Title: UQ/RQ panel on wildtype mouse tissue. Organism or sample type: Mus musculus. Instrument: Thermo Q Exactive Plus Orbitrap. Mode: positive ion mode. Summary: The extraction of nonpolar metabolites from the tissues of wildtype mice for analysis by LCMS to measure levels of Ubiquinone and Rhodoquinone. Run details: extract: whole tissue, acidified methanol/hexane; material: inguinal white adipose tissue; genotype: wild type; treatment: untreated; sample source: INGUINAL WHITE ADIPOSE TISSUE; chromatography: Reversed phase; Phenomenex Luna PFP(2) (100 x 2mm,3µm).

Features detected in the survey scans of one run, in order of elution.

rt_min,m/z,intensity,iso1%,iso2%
8.91,873.7,9.9e3,-,-
8.91,790.6,9.2e3,-,-
8.91,903.7,1.6e4,-,-
8.91,771.6,8.9e3,-,-
8.91,857.7,2.0e4,-,-
8.91,628.5,1.9e4,-,-
8.91,877.7,1.6e4,63,-
8.91,659.5,1.4e4,-,-
8.91,611.6,1.2e4,-,-
8.91,797.6,1.4e4,-,-
8.91,743.5,9.0e3,-,-
8.92,646.8,1.1e4,-,-
8.92,781.6,1.0e4,76,-
8.92,771.6,9.1e3,-,-
8.92,843.7,1.4e4,-,-
8.92,977.7,1.1e4,-,-
8.92,729.5,9.2e3,-,-
8.92,644.5,2.3e4,-,-
8.93,610.6,2.2e4,-,-
8.93,615.6,4.8e4,-,-
8.93,628.5,2.2e4,-,-
8.93,668.6,2.5e4,-,-
8.93,610.6,2.3e4,-,-
8.93,829.6,1.1e4,-,-
8.93,817.5,1.0e4,-,-
8.93,843.7,1.1e4,-,-
8.94,888.7,1.2e4,-,-
8.94,646.8,1.2e4,-,-
8.94,771.6,1.1e4,-,-
8.94,661.5,1.2e4,-,-
8.94,659.5,1.3e4,-,-
8.94,610.6,2.3e4,41,-
8.94,697.6,1.3e4,57,-
8.94,829.6,1.2e4,-,-
8.94,601.5,1.2e4,-,-
8.94,900.7,1.1e4,-,-
8.95,668.6,3.0e4,-,-
8.95,877.7,1.4e4,-,-
8.95,638.6,2.0e4,-,-
8.95,644.5,2.2e4,-,-
8.95,903.7,1.3e4,-,-
8.96,613.6,2.7e4,-,-
8.96,857.7,2.5e4,-,-
8.96,657.5,1.6e4,-,-
8.96,888.7,1.5e4,-,-
8.96,646.7,1.2e4,-,-
8.96,877.7,1.8e4,-,-
8.96,900.8,1.6e4,-,-
8.96,771.6,1.3e4,-,-
8.96,601.5,1.2e4,-,-
8.96,697.6,1.0e4,-,-
8.97,774.6,1.5e4,-,-
8.97,662.7,1.0e4,-,-
8.97,829.6,9.7e3,-,-
8.97,641.4,2.5e4,-,-
8.97,714.7,9.1e3,-,-
8.97,843.7,1.6e4,-,-
8.97,661.5,1.3e4,-,-
8.97,860.7,9.3e3,-,-
8.97,659.5,1.4e4,-,-
8.98,732.6,1.7e4,-,-
8.98,934.9,1.3e4,-,-
8.98,697.6,1.1e4,-,-
8.98,844.7,8.8e3,-,-
8.98,601.5,1.4e4,40,-
8.98,771.6,1.3e4,-,-
8.98,604.5,2.8e4,-,-
8.98,787.6,2.2e4,-,-
8.98,859.7,1.8e4,-,-
8.98,757.6,1.4e4,-,-
8.98,657.5,1.4e4,-,-
8.98,815.6,1.4e4,-,-
8.98,817.6,1.3e4,51,-
8.98,973.7,1.0e4,-,-
8.98,626.6,1.0e4,-,-
8.99,620.4,4.7e4,-,-
8.99,943.7,1.9e4,-,-
8.99,900.8,1.4e4,-,-
8.99,646.8,1.2e4,-,-
8.99,878.7,1.1e4,-,-
8.99,935.9,9.1e3,-,-
8.99,754.5,8.8e3,-,-
8.99,668.6,2.7e4,-,-
8.99,616.6,2.7e4,-,-
9.00,613.6,2.6e4,-,-
9.00,657.5,1.7e4,-,-
9.00,970.7,1.1e4,-,-
9.00,973.7,9.8e3,-,-
9.00,966.7,8.8e3,-,-
9.00,698.8,9.3e3,-,-
9.00,610.6,2.2e4,-,-
9.00,758.6,1.2e4,-,-
9.00,817.6,1.2e4,-,-
9.00,701.5,1.0e4,-,-
9.01,696.6,2.1e4,-,-
9.01,943.7,2.0e4,-,-
9.01,773.6,2.0e4,-,-
9.01,759.6,1.7e4,-,-
9.01,820.6,1.2e4,-,-
9.01,880.8,1.1e4,-,-
9.01,873.7,1.1e4,-,-
9.01,743.5,1.1e4,-,-
9.01,729.5,9.3e3,-,-
9.01,661.5,9.1e3,-,-
9.01,822.6,8.9e3,-,-
9.01,668.6,3.0e4,-,-
9.01,857.7,2.9e4,-,-
9.01,916.7,2.8e4,-,-
9.01,839.7,2.5e4,-,-
9.01,610.6,2.4e4,-,-
9.01,638.6,2.0e4,-,-
9.01,646.8,1.4e4,-,-
9.01,874.8,1.3e4,77,-
9.01,833.6,1.2e4,-,-
9.01,714.7,9.1e3,62,-
9.01,628.5,2.5e4,18,-
9.01,629.5,1.8e4,-,-
9.01,888.7,1.6e4,-,-
9.01,794.6,9.5e3,-,-
9.01,818.6,9.4e3,-,-
9.02,843.7,1.6e4,-,-
9.02,657.5,1.6e4,-,-
9.02,757.6,1.5e4,-,-
9.02,826.6,1.1e4,-,-
9.02,977.7,9.6e3,-,-
9.02,626.6,9.3e3,-,-
9.02,796.6,9.1e3,-,-
9.02,611.6,9.1e3,-,-
9.02,877.7,1.4e4,-,-
9.03,641.4,4.2e4,-,-
9.03,851.7,9.2e3,-,-
9.03,610.6,2.4e4,-,-
9.03,787.6,1.7e4,-,-
9.03,698.7,9.0e3,-,-
9.03,628.5,2.3e4,-,-
9.03,771.6,1.0e4,-,-
9.03,696.6,2.5e4,48,-
9.04,659.5,1.5e4,-,-
9.04,661.5,1.4e4,-,-
9.04,611.4,8.8e3,-,-
9.04,638.6,1.7e4,48,-
9.04,642.5,1.7e4,-,-
9.05,857.7,2.3e4,-,-
9.05,843.7,1.3e4,-,-
9.05,662.7,9.5e3,-,-
9.05,714.7,9.3e3,-,-
9.05,668.6,3.0e4,-,-
9.05,611.6,9.6e3,-,-
9.05,797.6,1.4e4,-,-
9.05,829.5,1.1e4,-,-
9.05,817.6,9.8e3,-,-
9.05,771.6,1.2e4,-,-
9.05,725.5,9.9e3,-,-
9.06,628.5,2.0e4,-,-
9.06,696.6,2.0e4,-,-
9.06,877.7,1.9e4,-,-
9.06,604.6,1.5e4,-,-
9.06,659.5,1.3e4,-,-
9.06,880.8,1.2e4,-,-
9.06,611.6,1.1e4,-,-
9.06,966.7,9.6e3,-,-
9.06,766.5,2.1e4,-,-
9.06,686.5,1.2e4,47,-
9.06,774.6,1.2e4,-,-
9.06,943.7,2.5e4,-,-
9.06,904.7,1.4e4,-,-
9.06,771.6,1.3e4,-,-
9.06,900.7,1.1e4,-,-
9.07,697.6,1.1e4,-,-
9.07,656.5,9.8e3,-,-
9.07,668.6,2.9e4,-,-
9.07,638.6,1.8e4,-,-
9.07,817.6,1.3e4,-,-
9.07,772.6,1.0e4,-,-
9.07,641.4,4.3e4,-,-
9.07,899.7,3.3e4,39,-
9.07,857.7,3.0e4,-,-
9.07,647.5,3.0e4,22,-
9.07,604.5,2.9e4,-,-
9.07,610.6,2.6e4,-,-
9.07,630.6,2.6e4,-,-
9.07,649.5,2.4e4,-,-
9.07,835.6,2.0e4,-,-
9.07,773.6,2.0e4,65,-
9.07,632.6,1.9e4,31,-
9.07,601.5,1.8e4,29,-
9.07,944.7,1.8e4,-,-
9.07,888.7,1.7e4,-,-
9.07,776.6,1.5e4,-,-
9.07,957.7,1.4e4,46,-
9.07,757.5,1.4e4,-,-
9.07,877.7,1.3e4,-,-
9.07,687.4,1.3e4,-,-
9.07,653.5,1.2e4,-,-
9.07,829.6,1.2e4,-,-
9.07,973.7,1.1e4,-,-
9.07,743.5,1.0e4,-,-
9.07,972.7,9.4e3,-,-
9.07,741.5,8.8e3,-,-
9.08,659.5,1.6e4,-,-
9.08,684.4,9.9e3,-,-
9.08,844.7,9.8e3,-,-
9.08,779.6,9.8e3,-,-
9.08,661.5,1.3e4,-,-
9.08,696.6,1.8e4,58,-
9.08,843.7,1.4e4,-,-
9.09,628.5,2.3e4,-,-
9.09,829.6,1.2e4,-,-
9.09,662.7,1.0e4,-,-
9.09,668.6,3.0e4,-,-
9.09,686.4,2.8e4,-,-
9.09,888.7,1.4e4,-,-
9.09,689.5,1.2e4,-,-
9.09,782.6,9.3e3,-,-
9.09,698.8,9.3e3,-,-
9.09,638.6,1.7e4,-,-
9.09,815.6,1.3e4,-,-
9.10,857.7,2.7e4,-,-
9.10,835.6,1.8e4,-,-
9.10,757.6,1.5e4,-,-
9.10,771.6,1.1e4,-,-
9.10,631.6,1.1e4,-,-
9.10,714.7,9.8e3,-,-
9.10,656.5,9.4e3,-,-
9.10,972.7,9.1e3,-,-
9.10,715.5,9.0e3,-,-
9.10,601.5,1.4e4,-,-
9.10,777.6,1.3e4,-,-
9.10,877.7,1.2e4,-,-
9.10,657.5,1.5e4,-,-
9.11,638.6,1.6e4,67,-
9.11,656.5,9.1e3,-,-
9.11,610.6,2.3e4,-,-
9.11,646.8,1.4e4,-,-
9.11,771.6,1.0e4,-,-
9.11,900.8,9.1e3,-,-
9.11,613.6,2.4e4,-,-
9.11,606.4,9.2e3,-,-
9.12,628.5,2.0e4,-,-
9.12,874.8,1.3e4,-,-
9.12,877.7,1.2e4,-,-
9.12,729.5,1.0e4,-,-
9.12,611.6,1.0e4,-,-
9.12,857.7,2.3e4,-,-
9.12,843.7,1.5e4,-,-
9.12,758.6,1.0e4,-,-
9.12,757.5,1.3e4,-,-
9.12,829.6,1.1e4,-,-
9.13,600.5,2.2e4,-,-
9.14,661.5,1.3e4,-,-
9.14,744.6,1.2e4,-,-
9.14,697.6,1.1e4,-,-
9.14,646.7,1.3e4,-,-
9.14,656.5,9.9e3,-,-
9.14,860.7,9.2e3,-,-
9.14,610.6,2.7e4,54,-
9.14,813.6,2.5e4,-,-
9.14,843.7,2.0e4,-,-
9.14,632.6,1.8e4,-,-
9.14,829.6,1.6e4,-,-
9.14,815.6,1.5e4,-,-
9.14,823.6,1.5e4,73,-
9.14,659.5,1.3e4,-,-
9.15,641.4,4.1e4,-,-
9.15,774.6,1.5e4,-,-
9.15,730.6,1.4e4,-,-
9.15,771.6,1.3e4,-,-
9.15,857.7,2.9e4,-,-
9.15,787.6,2.5e4,-,-
9.15,657.5,2.0e4,-,-
9.15,757.5,1.8e4,-,-
9.15,859.7,1.7e4,-,-
9.15,731.5,1.7e4,33,-
9.15,817.6,1.3e4,-,-
9.15,646.8,1.1e4,-,-
9.15,818.6,1.1e4,-,-
9.15,852.7,1.0e4,-,-
9.15,877.7,9.8e3,-,-
9.15,822.6,9.1e3,-,-
9.15,835.6,2.0e4,-,-
9.15,827.6,1.7e4,-,-
9.15,638.6,1.5e4,-,-
9.15,614.8,1.1e4,-,-
9.15,943.7,2.3e4,-,-
9.15,604.6,2.1e4,-,-
9.15,601.5,1.6e4,-,-
9.15,757.6,1.4e4,-,-
9.15,781.6,1.3e4,-,-
9.15,656.5,1.0e4,-,-
9.16,668.6,2.7e4,-,-
9.16,888.7,1.4e4,-,-
9.16,697.6,9.5e3,-,-
9.16,862.8,8.8e3,-,-
9.16,877.7,1.1e4,-,-
9.16,672.5,2.1e4,-,-
9.16,628.5,2.2e4,-,-
9.16,843.7,1.4e4,-,-
9.16,831.6,1.3e4,-,-
9.16,771.6,1.3e4,-,-
9.16,774.6,1.3e4,-,-
9.16,873.7,1.1e4,-,-
9.16,714.7,1.0e4,-,-
9.16,973.7,1.0e4,-,-
9.16,697.6,9.8e3,-,-
9.17,943.7,2.0e4,-,-
9.17,766.7,1.4e4,-,-
9.17,604.6,1.5e4,-,-
9.17,829.6,1.1e4,-,-
9.17,704.5,1.3e4,-,-
9.17,743.5,9.0e3,-,-
9.18,601.5,1.4e4,-,-
9.18,877.7,1.2e4,-,-
9.18,903.7,1.2e4,-,-
9.18,772.6,1.1e4,-,-
9.18,697.6,9.3e3,-,-
9.18,657.5,1.8e4,-,-
9.18,641.4,2.1e4,-,-
9.18,757.6,1.3e4,-,-
9.18,774.6,1.3e4,-,-
9.19,644.5,2.4e4,-,-
9.19,638.6,1.7e4,-,-
9.19,697.6,1.0e4,-,-
9.19,857.7,2.4e4,-,-
9.19,629.5,1.8e4,-,-
9.19,814.6,1.1e4,-,-
9.19,743.5,8.8e3,-,-
9.20,943.7,2.0e4,-,-
9.20,773.6,1.5e4,-,-
9.20,662.7,9.8e3,-,-
9.20,696.6,2.0e4,49,-
9.20,877.7,1.6e4,-,-
9.20,829.6,1.5e4,-,-
9.20,725.5,1.1e4,-,-
9.20,848.6,9.8e3,-,-
9.20,611.5,9.6e3,-,-
9.20,668.6,2.6e4,-,-
9.21,667.4,8.7e3,-,-
9.21,696.7,2.1e4,47,-
9.21,657.5,1.5e4,-,-
9.21,873.7,9.8e3,-,-
9.21,659.5,1.4e4,-,-
9.21,646.8,1.2e4,-,-
9.21,900.8,1.1e4,-,-
9.21,771.6,1.1e4,-,-
9.21,714.4,9.4e3,-,-
9.22,628.5,2.3e4,-,-
9.22,610.6,2.1e4,-,-
9.22,658.5,2.0e4,-,-
9.22,774.6,1.5e4,-,-
9.22,874.8,1.3e4,-,-
9.22,862.6,1.1e4,-,-
9.22,824.6,9.0e3,-,-
9.22,656.5,9.8e3,-,-
9.22,717.5,9.8e3,-,-
9.22,829.6,9.1e3,-,-
9.22,698.7,8.9e3,-,-
9.22,668.6,2.8e4,-,-
9.22,888.7,1.4e4,-,-
9.22,843.7,1.4e4,-,-
9.22,684.4,9.2e3,-,-
9.23,610.6,2.2e4,46,-
9.23,878.7,1.6e4,-,-
9.23,738.5,1.1e4,-,-
9.23,697.6,9.7e3,-,-
9.23,616.6,2.5e4,-,-
9.23,638.6,1.8e4,-,-
9.23,744.6,1.1e4,-,-
9.23,943.7,1.8e4,-,-
9.23,829.6,1.1e4,-,-
9.23,700.5,9.7e3,-,-
9.23,604.6,1.3e4,-,-
9.23,766.7,1.3e4,-,-
9.23,661.5,1.2e4,66,-
9.24,659.5,1.5e4,-,-
9.24,697.6,1.0e4,-,-
9.24,656.5,9.6e3,-,-
9.24,857.6,2.1e4,-,-
9.24,638.6,2.0e4,-,-
9.24,668.6,2.8e4,-,-
9.24,613.6,2.4e4,-,-
9.24,657.5,1.6e4,-,-
9.24,601.5,1.5e4,-,-
9.24,646.7,1.2e4,-,-
9.24,757.5,1.2e4,-,-
9.24,758.6,1.2e4,-,-
9.24,771.6,1.0e4,-,-
9.24,611.4,1.0e4,-,-
9.24,900.7,1.0e4,-,-
9.25,690.5,1.2e4,-,-
9.25,624.6,9.7e3,-,-
9.26,697.6,9.3e3,-,-
9.26,817.5,8.8e3,-,-
9.26,874.8,1.2e4,-,-
9.26,843.7,1.6e4,-,-
9.26,771.6,1.2e4,-,-
9.26,815.6,1.2e4,-,-
9.26,854.6,1.1e4,-,-
9.26,611.3,9.1e3,-,-
9.26,601.5,1.4e4,-,-
9.26,829.6,1.1e4,-,-
